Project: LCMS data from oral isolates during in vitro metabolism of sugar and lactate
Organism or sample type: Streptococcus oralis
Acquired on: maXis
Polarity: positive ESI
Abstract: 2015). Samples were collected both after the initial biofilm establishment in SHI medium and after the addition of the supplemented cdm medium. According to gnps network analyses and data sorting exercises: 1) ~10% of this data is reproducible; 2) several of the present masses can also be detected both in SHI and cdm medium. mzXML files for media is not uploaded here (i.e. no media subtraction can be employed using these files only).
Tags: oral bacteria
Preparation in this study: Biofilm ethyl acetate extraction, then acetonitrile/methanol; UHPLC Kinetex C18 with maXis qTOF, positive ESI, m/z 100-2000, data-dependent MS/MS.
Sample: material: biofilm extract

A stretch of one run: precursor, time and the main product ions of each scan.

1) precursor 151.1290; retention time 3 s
| m/z | rel. int. |
|---|---|
| 91.055 | 6 |
| 93.066 | 7 |
| 110.007 | 4 |
| 116.929 | 6 |
| 118.982 | 7 |
| 119.080 | 7 |
| 120.086 | 6 |
| 122.093 | 9 |
| 132.003 | 14 |
| 134.096 | 55 |
| 135.104 | 100 |
| 136.104 | 22 |
| 136.160 | 3 |
| 136.969 | 8 |
| 141.975 | 8 |
| 148.108 | 4 |
| 149.110 | 6 |
| 151.130 | 7 |

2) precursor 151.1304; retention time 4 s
| m/z | rel. int. |
|---|---|
| 82.956 | 2 |
| 92.047 | 4 |
| 103.057 | 4 |
| 105.063 | 3 |
| 106.065 | 4 |
| 107.076 | 4 |
| 108.079 | 4 |
| 119.071 | 5 |
| 120.081 | 11 |
| 122.097 | 4 |
| 130.016 | 3 |
| 131.999 | 3 |
| 133.026 | 2 |
| 134.095 | 45 |
| 135.104 | 100 |
| 135.154 | 8 |
| 135.974 | 2 |
| 136.032 | 2 |
| 136.107 | 12 |
| 136.148 | 3 |
| 137.109 | 2 |
| 151.129 | 34 |

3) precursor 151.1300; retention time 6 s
| m/z | rel. int. |
|---|---|
| 93.072 | 3 |
| 95.064 | 3 |
| 107.069 | 2 |
| 107.090 | 4 |
| 108.081 | 4 |
| 112.956 | 4 |
| 113.960 | 3 |
| 118.938 | 2 |
| 119.071 | 3 |
| 120.080 | 9 |
| 121.084 | 3 |
| 122.098 | 2 |
| 130.964 | 2 |
| 131.929 | 2 |
| 132.005 | 2 |
| 133.086 | 3 |
| 134.097 | 33 |
| 135.104 | 100 |
| 136.107 | 18 |
| 137.158 | 2 |
| 138.113 | 4 |
| 151.131 | 25 |

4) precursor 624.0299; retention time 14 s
| m/z | rel. int. |
|---|---|
| 245.933 | 1 |
| 269.937 | 2 |
| 287.945 | 1 |
| 289.944 | 2 |
| 291.938 | 2 |
| 329.956 | 2 |
| 331.953 | 3 |
| 351.961 | 3 |
| 353.956 | 1 |
| 373.963 | 1 |
| 391.971 | 2 |
| 393.969 | 4 |
| 413.974 | 3 |
| 415.970 | 4 |
| 455.986 | 5 |
| 457.985 | 2 |
| 475.993 | 4 |
| 477.988 | 6 |
| 540.004 | 10 |
| 558.016 | 4 |
| 622.029 | 100 |
| 624.030 | 4 |

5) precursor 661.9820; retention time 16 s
| m/z | rel. int. |
|---|---|
| 203.050 | 9 |
| 226.955 | 5 |
| 252.976 | 7 |
| 267.932 | 8 |
| 301.807 | 6 |
| 312.870 | 7 |
| 365.141 | 10 |
| 391.873 | 8 |
| 392.905 | 8 |
| 442.948 | 8 |
| 455.977 | 7 |
| 456.840 | 7 |
| 497.856 | 9 |
| 499.016 | 4 |
| 517.428 | 6 |
| 607.421 | 8 |
| 622.687 | 6 |
| 638.862 | 8 |
| 657.998 | 4 |
| 659.983 | 100 |
| 660.087 | 5 |
| 661.984 | 12 |

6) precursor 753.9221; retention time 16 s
| m/z | rel. int. |
|---|---|
| 130.084 | 14 |
| 132.902 | 33 |
| 136.061 | 100 |
| 137.062 | 10 |
| 181.001 | 12 |
| 203.050 | 12 |
| 246.953 | 12 |
| 353.963 | 9 |
| 383.912 | 12 |
| 399.979 | 9 |
| 402.962 | 9 |
| 472.866 | 9 |
| 494.823 | 9 |
| 495.997 | 10 |
| 514.779 | 9 |
| 526.769 | 10 |
| 528.935 | 11 |
| 577.993 | 11 |
| 621.975 | 12 |
| 622.024 | 32 |
| 623.031 | 20 |
| 662.078 | 9 |

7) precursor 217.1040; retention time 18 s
| m/z | rel. int. |
|---|---|
| 104.009 | 11 |
| 123.056 | 12 |
| 126.026 | 14 |
| 128.002 | 13 |
| 131.004 | 12 |
| 141.026 | 15 |
| 145.975 | 11 |
| 149.035 | 12 |
| 149.957 | 12 |
| 152.026 | 12 |
| 156.996 | 12 |
| 157.068 | 13 |
| 169.026 | 13 |
| 170.039 | 14 |
| 174.992 | 13 |
| 175.082 | 13 |
| 178.113 | 12 |
| 184.969 | 11 |
| 187.000 | 13 |
| 195.053 | 14 |
| 215.022 | 22 |
| 217.104 | 100 |

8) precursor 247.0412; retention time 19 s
| m/z | rel. int. |
|---|---|
| 120.952 | 12 |
| 126.968 | 12 |
| 130.998 | 12 |
| 138.982 | 14 |
| 147.030 | 15 |
| 158.997 | 12 |
| 160.978 | 16 |
| 170.026 | 14 |
| 178.974 | 15 |
| 189.017 | 15 |
| 191.044 | 15 |
| 200.043 | 17 |
| 204.999 | 14 |
| 210.149 | 18 |
| 212.151 | 15 |
| 214.989 | 16 |
| 225.005 | 16 |
| 229.029 | 37 |
| 230.028 | 12 |
| 238.120 | 17 |
| 245.136 | 12 |
| 247.041 | 100 |

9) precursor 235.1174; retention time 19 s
| m/z | rel. int. |
|---|---|
| 110.071 | 17 |
| 111.077 | 12 |
| 112.029 | 13 |
| 127.013 | 13 |
| 131.002 | 16 |
| 136.932 | 12 |
| 136.973 | 16 |
| 137.038 | 17 |
| 147.028 | 26 |
| 155.037 | 14 |
| 157.008 | 13 |
| 158.932 | 12 |
| 162.101 | 19 |
| 176.970 | 13 |
| 186.986 | 15 |
| 191.972 | 13 |
| 192.974 | 14 |
| 193.987 | 13 |
| 204.977 | 13 |
| 209.786 | 13 |
| 215.036 | 15 |
| 235.116 | 100 |

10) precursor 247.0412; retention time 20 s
| m/z | rel. int. |
|---|---|
| 99.006 | 10 |
| 110.973 | 12 |
| 113.034 | 11 |
| 154.065 | 15 |
| 155.007 | 13 |
| 155.089 | 11 |
| 157.006 | 16 |
| 161.011 | 13 |
| 171.021 | 14 |
| 174.017 | 15 |
| 193.018 | 10 |
| 195.103 | 11 |
| 199.014 | 10 |
| 199.110 | 10 |
| 200.038 | 14 |
| 201.027 | 13 |
| 202.973 | 12 |
| 205.040 | 13 |
| 227.018 | 11 |
| 229.030 | 35 |
| 244.959 | 10 |
| 247.042 | 100 |

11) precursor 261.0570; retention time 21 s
| m/z | rel. int. |
|---|---|
| 114.957 | 9 |
| 127.885 | 9 |
| 143.995 | 8 |
| 145.051 | 9 |
| 163.982 | 8 |
| 166.926 | 8 |
| 171.019 | 8 |
| 174.989 | 8 |
| 182.934 | 8 |
| 189.008 | 9 |
| 192.918 | 9 |
| 198.992 | 11 |
| 200.948 | 9 |
| 201.039 | 12 |
| 207.991 | 10 |
| 211.082 | 10 |
| 211.974 | 9 |
| 218.912 | 10 |
| 229.029 | 32 |
| 230.038 | 13 |
| 243.042 | 11 |
| 261.058 | 100 |

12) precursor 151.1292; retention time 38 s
| m/z | rel. int. |
|---|---|
| 115.051 | 3 |
| 118.065 | 4 |
| 119.075 | 5 |
| 120.082 | 23 |
| 121.086 | 4 |
| 122.060 | 5 |
| 122.095 | 7 |
| 124.012 | 4 |
| 132.009 | 7 |
| 132.078 | 4 |
| 134.097 | 67 |
| 134.165 | 2 |
| 134.943 | 6 |
| 135.079 | 5 |
| 135.103 | 100 |
| 136.106 | 22 |
| 137.107 | 2 |
| 151.130 | 37 |

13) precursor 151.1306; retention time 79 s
| m/z | rel. int. |
|---|---|
| 96.087 | 7 |
| 107.071 | 7 |
| 110.007 | 3 |
| 115.074 | 4 |
| 120.080 | 22 |
| 132.002 | 18 |
| 133.884 | 6 |
| 134.094 | 28 |
| 135.103 | 100 |
| 136.107 | 23 |
| 137.011 | 5 |
| 146.028 | 6 |
| 148.111 | 6 |
| 151.131 | 13 |

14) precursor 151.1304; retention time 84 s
| m/z | rel. int. |
|---|---|
| 96.077 | 10 |
| 97.991 | 11 |
| 106.067 | 11 |
| 107.073 | 10 |
| 110.007 | 9 |
| 117.070 | 7 |
| 120.077 | 18 |
| 120.097 | 9 |
| 122.100 | 11 |
| 128.020 | 11 |
| 128.949 | 7 |
| 132.002 | 13 |
| 133.005 | 16 |
| 134.095 | 30 |
| 134.938 | 9 |
| 135.103 | 100 |
| 135.163 | 8 |
| 136.105 | 24 |
| 137.108 | 8 |
| 138.089 | 10 |
| 149.113 | 8 |
| 151.129 | 44 |

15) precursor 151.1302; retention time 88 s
| m/z | rel. int. |
|---|---|
| 104.009 | 10 |
| 112.031 | 10 |
| 115.053 | 7 |
| 118.061 | 13 |
| 120.080 | 7 |
| 121.029 | 8 |
| 122.091 | 5 |
| 128.017 | 14 |
| 132.000 | 9 |
| 133.005 | 8 |
| 134.096 | 48 |
| 134.945 | 10 |
| 135.103 | 100 |
| 136.105 | 20 |
| 151.129 | 17 |

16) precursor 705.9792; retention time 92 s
| m/z | rel. int. |
|---|---|
| 290.990 | 11 |
| 332.912 | 10 |
| 430.516 | 10 |
| 455.976 | 12 |
| 460.992 | 11 |
| 463.367 | 9 |
| 468.892 | 10 |
| 477.929 | 10 |
| 540.015 | 10 |
| 550.737 | 13 |
| 550.966 | 8 |
| 582.014 | 13 |
| 603.009 | 8 |
| 609.084 | 9 |
| 622.885 | 8 |
| 633.455 | 9 |
| 642.927 | 9 |
| 643.013 | 10 |
| 644.010 | 100 |
| 645.005 | 24 |
| 645.099 | 9 |
| 646.024 | 10 |

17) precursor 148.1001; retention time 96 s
| m/z | rel. int. |
|---|---|
| 106.002 | 15 |
| 106.065 | 11 |
| 107.075 | 12 |
| 124.016 | 10 |
| 128.947 | 13 |
| 132.009 | 13 |
| 134.096 | 35 |
| 135.103 | 100 |
| 140.952 | 11 |

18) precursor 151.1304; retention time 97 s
| m/z | rel. int. |
|---|---|
| 95.025 | 11 |
| 96.042 | 7 |
| 110.005 | 9 |
| 117.055 | 10 |
| 120.089 | 8 |
| 121.025 | 7 |
| 128.020 | 9 |
| 132.004 | 18 |
| 134.096 | 59 |
| 134.945 | 7 |
| 135.103 | 100 |
| 135.943 | 8 |
| 136.104 | 17 |
| 148.111 | 8 |
| 151.131 | 23 |

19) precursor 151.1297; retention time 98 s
| m/z | rel. int. |
|---|---|
| 104.047 | 8 |
| 105.999 | 6 |
| 108.081 | 4 |
| 119.014 | 9 |
| 120.080 | 10 |
| 122.098 | 8 |
| 128.015 | 9 |
| 131.950 | 8 |
| 132.001 | 14 |
| 134.096 | 29 |
| 135.104 | 100 |
| 136.110 | 14 |
| 151.127 | 22 |

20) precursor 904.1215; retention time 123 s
| m/z | rel. int. |
|---|---|
| 273.923 | 10 |
| 280.094 | 8 |
| 283.105 | 29 |
| 283.221 | 9 |
| 285.089 | 9 |
| 412.869 | 10 |
| 449.801 | 8 |
| 473.043 | 10 |
| 486.965 | 9 |
| 515.926 | 9 |
| 551.831 | 9 |
| 559.431 | 9 |
| 568.121 | 8 |
| 577.974 | 8 |
| 578.122 | 9 |
| 644.010 | 100 |
| 644.081 | 12 |
| 645.009 | 14 |
| 646.013 | 13 |
| 689.330 | 9 |
| 764.067 | 11 |
| 767.080 | 10 |

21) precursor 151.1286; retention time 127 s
| m/z | rel. int. |
|---|---|
| 93.058 | 6 |
| 95.070 | 7 |
| 103.053 | 9 |
| 105.964 | 7 |
| 106.065 | 10 |
| 108.077 | 9 |
| 110.068 | 6 |
| 118.067 | 7 |
| 120.077 | 8 |
| 122.021 | 7 |
| 131.000 | 10 |
| 132.003 | 22 |
| 132.080 | 9 |
| 134.095 | 37 |
| 134.885 | 4 |
| 134.948 | 8 |
| 135.104 | 100 |
| 136.106 | 10 |
| 136.990 | 5 |
| 149.118 | 7 |
| 151.131 | 22 |

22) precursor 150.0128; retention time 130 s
| m/z | rel. int. |
|---|---|
| 105.001 | 7 |
| 106.009 | 6 |
| 109.008 | 5 |
| 110.014 | 6 |
| 116.935 | 6 |
| 120.078 | 6 |
| 121.086 | 8 |
| 122.023 | 7 |
| 122.065 | 6 |
| 132.004 | 6 |
| 132.955 | 7 |
| 133.010 | 9 |
| 134.098 | 37 |
| 135.104 | 100 |
| 135.137 | 8 |
| 136.109 | 9 |
| 150.012 | 6 |

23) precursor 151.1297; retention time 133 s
| m/z | rel. int. |
|---|---|
| 124.016 | 9 |
| 128.022 | 16 |
| 131.002 | 16 |
| 132.004 | 20 |
| 132.041 | 17 |
| 132.902 | 14 |
| 134.096 | 37 |
| 135.104 | 100 |
| 136.104 | 37 |
| 136.127 | 11 |
| 151.129 | 37 |

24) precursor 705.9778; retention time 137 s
| m/z | rel. int. |
|---|---|
| 275.110 | 12 |
| 310.340 | 16 |
| 332.989 | 14 |
| 434.858 | 19 |
| 465.009 | 18 |
| 502.404 | 17 |
| 518.003 | 12 |
| 541.848 | 12 |
| 592.325 | 14 |
| 595.463 | 11 |
| 596.891 | 19 |
| 602.032 | 13 |
| 622.036 | 12 |
| 623.034 | 10 |
| 638.992 | 11 |
| 643.896 | 10 |
| 644.007 | 100 |
| 645.023 | 21 |
| 645.074 | 10 |
| 645.266 | 13 |
| 685.958 | 10 |
| 705.981 | 17 |

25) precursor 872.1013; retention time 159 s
| m/z | rel. int. |
|---|---|
| 247.184 | 5 |
| 251.080 | 14 |
| 252.080 | 5 |
| 310.126 | 6 |
| 416.903 | 5 |
| 429.847 | 8 |
| 466.396 | 4 |
| 529.462 | 6 |
| 531.543 | 6 |
| 543.169 | 4 |
| 644.009 | 100 |
| 645.015 | 15 |
| 645.999 | 5 |
| 658.370 | 5 |
| 660.930 | 6 |
| 666.884 | 7 |
| 774.909 | 4 |
| 777.815 | 5 |
| 779.754 | 4 |
| 798.336 | 5 |
| 807.958 | 5 |
| 816.984 | 4 |

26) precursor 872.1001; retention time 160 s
| m/z | rel. int. |
|---|---|
| 251.085 | 21 |
| 252.969 | 6 |
| 407.412 | 9 |
| 451.952 | 5 |
| 472.939 | 5 |
| 517.998 | 5 |
| 598.351 | 8 |
| 622.006 | 6 |
| 622.046 | 6 |
| 635.099 | 5 |
| 638.474 | 5 |
| 644.009 | 100 |
| 644.108 | 5 |
| 645.011 | 25 |
| 646.005 | 13 |
| 646.044 | 5 |
| 662.031 | 7 |
| 675.940 | 6 |
| 736.322 | 8 |
| 740.995 | 5 |
| 785.137 | 7 |
| 792.818 | 7 |

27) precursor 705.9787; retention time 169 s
| m/z | rel. int. |
|---|---|
| 156.963 | 16 |
| 267.108 | 13 |
| 304.010 | 13 |
| 334.680 | 12 |
| 365.954 | 10 |
| 392.854 | 13 |
| 406.994 | 19 |
| 425.903 | 15 |
| 438.960 | 14 |
| 443.924 | 12 |
| 456.980 | 11 |
| 479.005 | 17 |
| 532.939 | 11 |
| 538.093 | 18 |
| 582.009 | 10 |
| 612.991 | 12 |
| 619.790 | 15 |
| 644.009 | 100 |
| 645.017 | 18 |
| 646.014 | 11 |
| 687.168 | 12 |
| 705.979 | 31 |

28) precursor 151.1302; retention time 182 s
| m/z | rel. int. |
|---|---|
| 88.014 | 10 |
| 89.042 | 17 |
| 91.053 | 6 |
| 93.056 | 10 |
| 106.065 | 10 |
| 107.077 | 10 |
| 110.980 | 12 |
| 111.093 | 11 |
| 120.079 | 17 |
| 121.086 | 8 |
| 122.100 | 10 |
| 123.016 | 12 |
| 130.016 | 14 |
| 132.005 | 7 |
| 133.086 | 10 |
| 133.925 | 6 |
| 134.096 | 50 |
| 135.017 | 7 |
| 135.104 | 100 |
| 135.143 | 11 |
| 136.108 | 25 |
| 151.131 | 41 |

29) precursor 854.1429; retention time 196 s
| m/z | rel. int. |
|---|---|
| 173.076 | 7 |
| 233.131 | 7 |
| 250.175 | 7 |
| 324.975 | 7 |
| 413.464 | 5 |
| 454.354 | 8 |
| 506.454 | 12 |
| 512.874 | 7 |
| 544.074 | 9 |
| 600.983 | 6 |
| 619.373 | 8 |
| 632.944 | 6 |
| 644.009 | 100 |
| 645.005 | 19 |
| 645.979 | 7 |
| 654.367 | 8 |
| 720.813 | 8 |
| 720.947 | 8 |
| 726.451 | 8 |
| 754.066 | 8 |
| 763.457 | 9 |
| 790.411 | 7 |

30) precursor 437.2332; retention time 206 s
| m/z | rel. int. |
|---|---|
| 140.896 | 11 |
| 186.939 | 13 |
| 211.137 | 10 |
| 216.940 | 9 |
| 238.107 | 13 |
| 265.037 | 12 |
| 265.095 | 14 |
| 267.105 | 18 |
| 277.960 | 14 |
| 290.946 | 12 |
| 296.087 | 11 |
| 297.912 | 14 |
| 331.190 | 11 |
| 340.916 | 12 |
| 352.436 | 11 |
| 389.268 | 12 |
| 392.447 | 15 |
| 403.177 | 9 |
| 414.014 | 12 |
| 427.033 | 9 |
| 434.190 | 12 |
| 437.233 | 100 |

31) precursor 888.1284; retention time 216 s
| m/z | rel. int. |
|---|---|
| 239.073 | 13 |
| 265.066 | 14 |
| 265.102 | 12 |
| 265.141 | 12 |
| 266.127 | 12 |
| 267.109 | 44 |
| 337.272 | 14 |
| 364.084 | 13 |
| 448.751 | 13 |
| 487.985 | 11 |
| 521.338 | 15 |
| 542.469 | 16 |
| 623.024 | 20 |
| 644.016 | 100 |
| 645.011 | 14 |
| 647.031 | 12 |
| 678.846 | 12 |
| 683.557 | 12 |
| 696.906 | 12 |
| 722.963 | 12 |
| 734.390 | 14 |
| 778.832 | 12 |

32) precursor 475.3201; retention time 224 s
| m/z | rel. int. |
|---|---|
| 120.085 | 11 |
| 153.024 | 10 |
| 154.070 | 11 |
| 224.990 | 15 |
| 267.118 | 8 |
| 286.054 | 9 |
| 287.048 | 9 |
| 331.056 | 10 |
| 362.256 | 11 |
| 367.029 | 12 |
| 372.021 | 13 |
| 376.982 | 9 |
| 390.947 | 12 |
| 395.909 | 11 |
| 398.479 | 10 |
| 408.960 | 10 |
| 412.210 | 8 |
| 413.254 | 10 |
| 426.491 | 8 |
| 432.008 | 8 |
| 441.123 | 10 |
| 475.325 | 100 |

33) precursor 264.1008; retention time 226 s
| m/z | rel. int. |
|---|---|
| 136.006 | 10 |
| 138.054 | 8 |
| 149.047 | 9 |
| 151.044 | 11 |
| 153.077 | 8 |
| 155.082 | 8 |
| 160.049 | 9 |
| 162.048 | 9 |
| 165.039 | 8 |
| 169.051 | 9 |
| 173.131 | 8 |
| 176.065 | 9 |
| 187.111 | 9 |
| 191.063 | 9 |
| 199.062 | 9 |
| 217.132 | 8 |
| 220.907 | 8 |
| 228.084 | 10 |
| 249.194 | 9 |
| 253.035 | 9 |
| 262.148 | 8 |
| 264.100 | 100 |

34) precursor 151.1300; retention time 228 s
| m/z | rel. int. |
|---|---|
| 104.009 | 7 |
| 108.079 | 7 |
| 108.985 | 6 |
| 110.974 | 6 |
| 111.102 | 7 |
| 120.079 | 10 |
| 121.084 | 4 |
| 132.004 | 9 |
| 134.097 | 41 |
| 135.105 | 100 |
| 135.139 | 9 |
| 136.107 | 16 |
| 149.117 | 5 |
| 151.129 | 13 |

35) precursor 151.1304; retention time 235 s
| m/z | rel. int. |
|---|---|
| 96.075 | 7 |
| 107.071 | 3 |
| 108.081 | 7 |
| 110.972 | 6 |
| 120.059 | 9 |
| 120.081 | 13 |
| 121.075 | 4 |
| 122.097 | 7 |
| 126.968 | 7 |
| 128.015 | 7 |
| 132.004 | 12 |
| 134.096 | 30 |
| 135.008 | 5 |
| 135.104 | 100 |
| 136.032 | 4 |
| 136.108 | 15 |
| 137.029 | 7 |
| 139.120 | 4 |
| 144.048 | 5 |
| 151.128 | 24 |

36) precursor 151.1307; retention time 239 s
| m/z | rel. int. |
|---|---|
| 91.053 | 4 |
| 93.068 | 7 |
| 106.003 | 5 |
| 106.058 | 7 |
| 106.077 | 7 |
| 107.071 | 6 |
| 108.077 | 11 |
| 110.005 | 5 |
| 110.972 | 7 |
| 116.933 | 6 |
| 117.068 | 5 |
| 118.065 | 7 |
| 120.087 | 7 |
| 121.089 | 5 |
| 130.955 | 7 |
| 132.004 | 13 |
| 134.095 | 56 |
| 135.103 | 100 |
| 136.107 | 13 |
| 137.092 | 4 |
| 149.105 | 7 |
| 151.132 | 16 |

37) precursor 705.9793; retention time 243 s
| m/z | rel. int. |
|---|---|
| 156.983 | 12 |
| 204.926 | 12 |
| 245.975 | 16 |
| 269.932 | 11 |
| 295.964 | 12 |
| 391.211 | 12 |
| 413.197 | 18 |
| 425.263 | 16 |
| 433.904 | 12 |
| 462.065 | 12 |
| 496.950 | 16 |
| 540.006 | 14 |
| 569.493 | 13 |
| 610.038 | 12 |
| 622.026 | 12 |
| 623.959 | 11 |
| 639.858 | 11 |
| 643.053 | 11 |
| 643.886 | 11 |
| 644.009 | 100 |
| 645.025 | 40 |
| 665.929 | 13 |

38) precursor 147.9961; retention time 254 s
| m/z | rel. int. |
|---|---|
| 104.009 | 8 |
| 105.054 | 7 |
| 106.004 | 9 |
| 110.980 | 11 |
| 112.958 | 7 |
| 120.080 | 11 |
| 132.004 | 9 |
| 132.066 | 7 |
| 134.097 | 54 |
| 135.103 | 100 |
| 135.930 | 4 |
| 136.034 | 5 |
| 136.060 | 10 |
| 136.113 | 10 |
| 137.116 | 8 |
| 138.089 | 10 |

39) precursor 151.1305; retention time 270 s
| m/z | rel. int. |
|---|---|
| 93.069 | 3 |
| 99.987 | 4 |
| 106.062 | 7 |
| 107.073 | 9 |
| 110.014 | 4 |
| 112.958 | 4 |
| 115.055 | 4 |
| 116.991 | 4 |
| 118.063 | 4 |
| 119.074 | 5 |
| 120.082 | 15 |
| 121.088 | 4 |
| 122.094 | 8 |
| 129.024 | 4 |
| 134.095 | 46 |
| 135.104 | 100 |
| 136.071 | 3 |
| 136.107 | 14 |
| 137.094 | 4 |
| 137.112 | 4 |
| 149.062 | 6 |
| 151.130 | 28 |

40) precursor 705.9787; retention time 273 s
| m/z | rel. int. |
|---|---|
| 135.005 | 15 |
| 167.034 | 10 |
| 263.142 | 11 |
| 289.989 | 9 |
| 299.095 | 12 |
| 313.261 | 11 |
| 313.666 | 10 |
| 368.917 | 16 |
| 427.733 | 12 |
| 439.857 | 10 |
| 442.893 | 9 |
| 453.460 | 12 |
| 455.420 | 10 |
| 499.007 | 9 |
| 562.381 | 12 |
| 586.488 | 9 |
| 602.003 | 12 |
| 612.843 | 13 |
| 622.023 | 13 |
| 644.009 | 100 |
| 645.015 | 26 |
| 657.987 | 9 |

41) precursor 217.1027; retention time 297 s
| m/z | rel. int. |
|---|---|
| 118.949 | 8 |
| 131.069 | 13 |
| 131.929 | 14 |
| 132.969 | 12 |
| 134.068 | 6 |
| 158.012 | 11 |
| 160.925 | 11 |
| 164.094 | 14 |
| 174.006 | 15 |
| 175.003 | 11 |
| 175.114 | 17 |
| 177.002 | 12 |
| 179.974 | 14 |
| 182.945 | 10 |
| 192.027 | 14 |
| 195.072 | 13 |
| 207.034 | 12 |
| 215.089 | 8 |
| 217.103 | 100 |

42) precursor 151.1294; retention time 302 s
| m/z | rel. int. |
|---|---|
| 94.063 | 5 |
| 98.980 | 4 |
| 103.057 | 5 |
| 106.062 | 4 |
| 107.073 | 4 |
| 108.929 | 4 |
| 110.008 | 4 |
| 116.933 | 3 |
| 118.064 | 3 |
| 119.077 | 5 |
| 120.081 | 12 |
| 122.078 | 3 |
| 127.990 | 4 |
| 128.053 | 6 |
| 131.046 | 3 |
| 132.001 | 3 |
| 134.095 | 47 |
| 135.104 | 100 |
| 136.106 | 13 |
| 137.111 | 5 |
| 148.108 | 8 |
| 151.130 | 25 |

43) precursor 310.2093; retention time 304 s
| m/z | rel. int. |
|---|---|
| 140.141 | 9 |
| 155.012 | 8 |
| 155.079 | 11 |
| 186.907 | 10 |
| 189.964 | 10 |
| 193.012 | 8 |
| 193.962 | 13 |
| 202.970 | 9 |
| 221.090 | 11 |
| 233.222 | 9 |
| 242.929 | 8 |
| 247.072 | 7 |
| 249.097 | 10 |
| 249.147 | 8 |
| 250.177 | 100 |
| 250.235 | 11 |
| 251.178 | 12 |
| 257.133 | 7 |
| 265.955 | 14 |
| 267.098 | 8 |
| 288.926 | 7 |
| 310.214 | 9 |

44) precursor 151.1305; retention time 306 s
| m/z | rel. int. |
|---|---|
| 91.053 | 7 |
| 107.075 | 6 |
| 110.007 | 4 |
| 116.930 | 3 |
| 120.080 | 11 |
| 122.095 | 6 |
| 128.020 | 6 |
| 128.978 | 3 |
| 132.003 | 6 |
| 134.096 | 25 |
| 135.104 | 100 |
| 135.862 | 2 |
| 136.107 | 19 |
| 139.093 | 6 |
| 146.984 | 6 |
| 149.117 | 5 |
| 151.130 | 22 |

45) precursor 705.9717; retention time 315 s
| m/z | rel. int. |
|---|---|
| 115.036 | 14 |
| 135.005 | 12 |
| 220.930 | 12 |
| 285.947 | 11 |
| 291.911 | 14 |
| 315.148 | 12 |
| 316.952 | 9 |
| 322.057 | 10 |
| 355.980 | 15 |
| 437.935 | 10 |
| 454.978 | 12 |
| 472.857 | 14 |
| 476.012 | 10 |
| 483.436 | 11 |
| 528.409 | 13 |
| 542.979 | 11 |
| 597.927 | 11 |
| 615.402 | 9 |
| 617.898 | 9 |
| 622.031 | 16 |
| 644.014 | 100 |
| 705.982 | 13 |

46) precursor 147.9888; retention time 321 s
| m/z | rel. int. |
|---|---|
| 93.070 | 5 |
| 102.013 | 6 |
| 105.030 | 7 |
| 106.007 | 8 |
| 106.064 | 9 |
| 108.081 | 5 |
| 115.027 | 10 |
| 115.053 | 8 |
| 118.039 | 6 |
| 120.082 | 18 |
| 124.013 | 9 |
| 126.048 | 10 |
| 127.997 | 4 |
| 133.067 | 6 |
| 134.096 | 35 |
| 134.975 | 10 |
| 135.104 | 100 |
| 136.106 | 5 |

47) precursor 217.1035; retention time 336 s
| m/z | rel. int. |
|---|---|
| 107.086 | 19 |
| 123.027 | 14 |
| 131.933 | 12 |
| 134.927 | 12 |
| 134.980 | 14 |
| 136.929 | 13 |
| 138.958 | 10 |
| 148.004 | 13 |
| 159.990 | 12 |
| 174.992 | 15 |
| 186.939 | 11 |
| 193.007 | 11 |
| 214.977 | 10 |
| 217.104 | 100 |

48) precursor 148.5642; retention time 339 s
| m/z | rel. int. |
|---|---|
| 91.055 | 3 |
| 93.070 | 6 |
| 107.071 | 7 |
| 109.082 | 5 |
| 117.057 | 6 |
| 120.079 | 9 |
| 121.079 | 5 |
| 122.058 | 6 |
| 124.015 | 7 |
| 130.004 | 6 |
| 130.966 | 8 |
| 134.097 | 26 |
| 134.945 | 6 |
| 135.103 | 100 |
| 136.015 | 3 |
| 136.108 | 6 |
| 136.987 | 4 |
| 137.078 | 3 |
| 147.027 | 4 |

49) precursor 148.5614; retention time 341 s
| m/z | rel. int. |
|---|---|
| 51.064 | 4 |
| 94.065 | 5 |
| 104.053 | 6 |
| 106.002 | 10 |
| 106.062 | 5 |
| 115.051 | 5 |
| 116.905 | 4 |
| 117.053 | 5 |
| 118.067 | 7 |
| 119.075 | 6 |
| 120.079 | 21 |
| 121.027 | 8 |
| 124.014 | 10 |
| 129.959 | 7 |
| 131.961 | 3 |
| 132.007 | 5 |
| 133.079 | 7 |
| 134.096 | 40 |
| 135.104 | 100 |
| 135.127 | 5 |
| 136.020 | 4 |
| 136.103 | 6 |

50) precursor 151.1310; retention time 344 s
| m/z | rel. int. |
|---|---|
| 67.896 | 3 |
| 78.979 | 3 |
| 93.068 | 4 |
| 107.073 | 3 |
| 107.092 | 3 |
| 110.974 | 6 |
| 117.072 | 3 |
| 118.065 | 3 |
| 119.073 | 3 |
| 120.081 | 16 |
| 121.087 | 3 |
| 122.096 | 6 |
| 123.041 | 3 |
| 123.093 | 3 |
| 134.097 | 25 |
| 135.104 | 100 |
| 135.130 | 3 |
| 136.107 | 21 |
| 137.108 | 3 |
| 148.118 | 2 |
| 149.120 | 3 |
| 151.132 | 20 |

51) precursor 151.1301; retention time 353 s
| m/z | rel. int. |
|---|---|
| 62.981 | 3 |
| 94.075 | 4 |
| 96.077 | 4 |
| 107.071 | 4 |
| 108.080 | 4 |
| 118.065 | 3 |
| 119.071 | 4 |
| 120.080 | 24 |
| 121.086 | 3 |
| 122.098 | 4 |
| 128.022 | 3 |
| 128.987 | 4 |
| 131.931 | 3 |
| 132.009 | 4 |
| 133.930 | 3 |
| 134.096 | 42 |
| 134.149 | 3 |
| 135.104 | 100 |
| 136.108 | 25 |
| 137.108 | 3 |
| 140.952 | 3 |
| 151.132 | 21 |

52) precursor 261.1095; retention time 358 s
| m/z | rel. int. |
|---|---|
| 100.996 | 11 |
| 101.953 | 10 |
| 131.084 | 9 |
| 151.036 | 10 |
| 158.977 | 9 |
| 162.916 | 9 |
| 166.949 | 11 |
| 174.971 | 9 |
| 175.100 | 8 |
| 178.948 | 10 |
| 179.001 | 11 |
| 187.931 | 8 |
| 191.952 | 9 |
| 201.919 | 9 |
| 205.861 | 10 |
| 217.994 | 8 |
| 236.942 | 9 |
| 238.950 | 8 |
| 239.978 | 10 |
| 240.003 | 10 |
| 241.949 | 10 |
| 261.110 | 100 |

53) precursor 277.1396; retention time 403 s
| m/z | rel. int. |
|---|---|
| 140.943 | 8 |
| 142.980 | 9 |
| 162.982 | 8 |
| 169.051 | 10 |
| 174.143 | 8 |
| 179.929 | 8 |
| 186.924 | 9 |
| 192.913 | 11 |
| 194.936 | 17 |
| 201.042 | 9 |
| 202.874 | 7 |
| 203.146 | 7 |
| 217.095 | 7 |
| 217.950 | 8 |
| 230.960 | 10 |
| 241.102 | 9 |
| 243.093 | 9 |
| 249.037 | 8 |
| 251.083 | 7 |
| 263.009 | 8 |
| 275.272 | 8 |
| 277.141 | 100 |

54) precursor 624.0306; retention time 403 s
| m/z | rel. int. |
|---|---|
| 245.936 | 1 |
| 247.934 | 1 |
| 274.936 | 1 |
| 289.939 | 2 |
| 291.937 | 2 |
| 331.954 | 2 |
| 333.955 | 2 |
| 351.961 | 2 |
| 393.970 | 5 |
| 413.977 | 2 |
| 415.974 | 2 |
| 455.983 | 4 |
| 457.981 | 1 |
| 475.993 | 4 |
| 476.998 | 1 |
| 477.987 | 6 |
| 495.995 | 1 |
| 540.002 | 10 |
| 541.005 | 1 |
| 558.016 | 4 |
| 622.029 | 100 |
| 624.036 | 3 |

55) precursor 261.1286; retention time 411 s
| m/z | rel. int. |
|---|---|
| 98.972 | 11 |
| 131.009 | 11 |
| 134.938 | 11 |
| 136.920 | 7 |
| 160.988 | 6 |
| 177.943 | 9 |
| 179.966 | 12 |
| 184.942 | 9 |
| 186.860 | 12 |
| 187.146 | 9 |
| 197.974 | 7 |
| 200.928 | 10 |
| 209.034 | 10 |
| 210.883 | 12 |
| 220.930 | 11 |
| 226.979 | 12 |
| 235.168 | 12 |
| 239.886 | 9 |
| 240.944 | 10 |
| 243.025 | 9 |
| 258.177 | 5 |
| 261.129 | 100 |

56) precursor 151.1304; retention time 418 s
| m/z | rel. int. |
|---|---|
| 93.075 | 2 |
| 99.067 | 3 |
| 105.067 | 2 |
| 106.064 | 3 |
| 108.074 | 2 |
| 110.974 | 2 |
| 115.061 | 2 |
| 117.062 | 3 |
| 118.060 | 2 |
| 119.073 | 3 |
| 120.080 | 7 |
| 121.082 | 4 |
| 122.099 | 5 |
| 123.056 | 2 |
| 132.002 | 3 |
| 133.090 | 2 |
| 134.097 | 34 |
| 135.104 | 100 |
| 136.107 | 24 |
| 148.113 | 2 |
| 149.119 | 4 |
| 151.132 | 19 |

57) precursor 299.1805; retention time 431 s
| m/z | rel. int. |
|---|---|
| 97.987 | 9 |
| 139.113 | 9 |
| 140.912 | 9 |
| 153.971 | 11 |
| 193.004 | 10 |
| 193.101 | 11 |
| 214.915 | 14 |
| 225.022 | 9 |
| 226.913 | 11 |
| 228.917 | 12 |
| 232.930 | 11 |
| 239.245 | 10 |
| 243.935 | 12 |
| 252.944 | 22 |
| 257.251 | 20 |
| 266.166 | 12 |
| 266.257 | 12 |
| 267.043 | 10 |
| 276.935 | 9 |
| 280.957 | 10 |
| 292.938 | 12 |
| 299.183 | 100 |

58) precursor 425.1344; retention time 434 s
| m/z | rel. int. |
|---|---|
| 140.917 | 7 |
| 141.101 | 8 |
| 174.897 | 9 |
| 215.030 | 9 |
| 216.966 | 8 |
| 228.971 | 7 |
| 272.959 | 11 |
| 280.134 | 8 |
| 280.157 | 9 |
| 283.931 | 7 |
| 285.963 | 7 |
| 299.939 | 8 |
| 308.132 | 9 |
| 312.919 | 9 |
| 321.204 | 8 |
| 362.070 | 9 |
| 375.037 | 9 |
| 396.142 | 8 |
| 407.219 | 7 |
| 407.363 | 7 |
| 422.951 | 7 |
| 425.135 | 100 |

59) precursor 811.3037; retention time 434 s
| m/z | rel. int. |
|---|---|
| 163.055 | 5 |
| 185.012 | 4 |
| 385.918 | 3 |
| 409.156 | 7 |
| 424.308 | 3 |
| 425.135 | 100 |
| 426.140 | 30 |
| 427.135 | 15 |
| 428.140 | 3 |
| 430.924 | 4 |
| 433.001 | 4 |
| 458.900 | 4 |
| 598.867 | 4 |
| 621.594 | 5 |
| 644.947 | 4 |
| 657.864 | 4 |
| 679.001 | 4 |
| 694.900 | 3 |
| 703.066 | 4 |
| 718.976 | 5 |
| 726.107 | 4 |
| 726.831 | 4 |

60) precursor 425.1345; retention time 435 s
| m/z | rel. int. |
|---|---|
| 115.962 | 12 |
| 177.129 | 13 |
| 183.033 | 9 |
| 184.945 | 9 |
| 185.069 | 11 |
| 269.929 | 10 |
| 280.139 | 11 |
| 283.147 | 11 |
| 295.071 | 11 |
| 319.900 | 11 |
| 323.001 | 12 |
| 336.930 | 9 |
| 340.277 | 9 |
| 343.988 | 10 |
| 355.379 | 11 |
| 374.767 | 9 |
| 379.948 | 12 |
| 386.141 | 9 |
| 400.479 | 12 |
| 408.047 | 9 |
| 411.992 | 12 |
| 425.139 | 100 |

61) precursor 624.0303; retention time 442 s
| m/z | rel. int. |
|---|---|
| 269.936 | 3 |
| 287.945 | 3 |
| 289.944 | 4 |
| 290.927 | 2 |
| 309.947 | 2 |
| 329.957 | 2 |
| 331.952 | 4 |
| 351.959 | 2 |
| 373.964 | 3 |
| 393.969 | 5 |
| 411.984 | 2 |
| 413.977 | 6 |
| 415.970 | 3 |
| 455.990 | 6 |
| 457.970 | 2 |
| 475.994 | 6 |
| 477.988 | 5 |
| 540.005 | 10 |
| 541.004 | 3 |
| 558.016 | 5 |
| 622.029 | 100 |
| 624.032 | 3 |

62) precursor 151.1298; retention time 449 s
| m/z | rel. int. |
|---|---|
| 91.051 | 2 |
| 94.064 | 2 |
| 105.054 | 2 |
| 107.077 | 2 |
| 117.068 | 2 |
| 118.067 | 3 |
| 118.964 | 2 |
| 120.081 | 12 |
| 121.083 | 3 |
| 122.060 | 2 |
| 122.093 | 2 |
| 132.080 | 2 |
| 133.089 | 4 |
| 133.950 | 2 |
| 134.096 | 42 |
| 135.104 | 100 |
| 136.107 | 19 |
| 137.109 | 3 |
| 137.161 | 2 |
| 146.991 | 3 |
| 149.125 | 3 |
| 151.131 | 30 |

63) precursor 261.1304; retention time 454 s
| m/z | rel. int. |
|---|---|
| 101.952 | 10 |
| 102.013 | 6 |
| 103.057 | 6 |
| 131.963 | 12 |
| 133.104 | 11 |
| 140.919 | 11 |
| 174.966 | 10 |
| 180.918 | 9 |
| 187.926 | 13 |
| 196.967 | 10 |
| 207.968 | 8 |
| 219.103 | 8 |
| 219.931 | 8 |
| 223.017 | 11 |
| 224.936 | 11 |
| 237.908 | 8 |
| 243.012 | 11 |
| 254.929 | 6 |
| 259.157 | 7 |
| 259.256 | 5 |
| 261.131 | 100 |
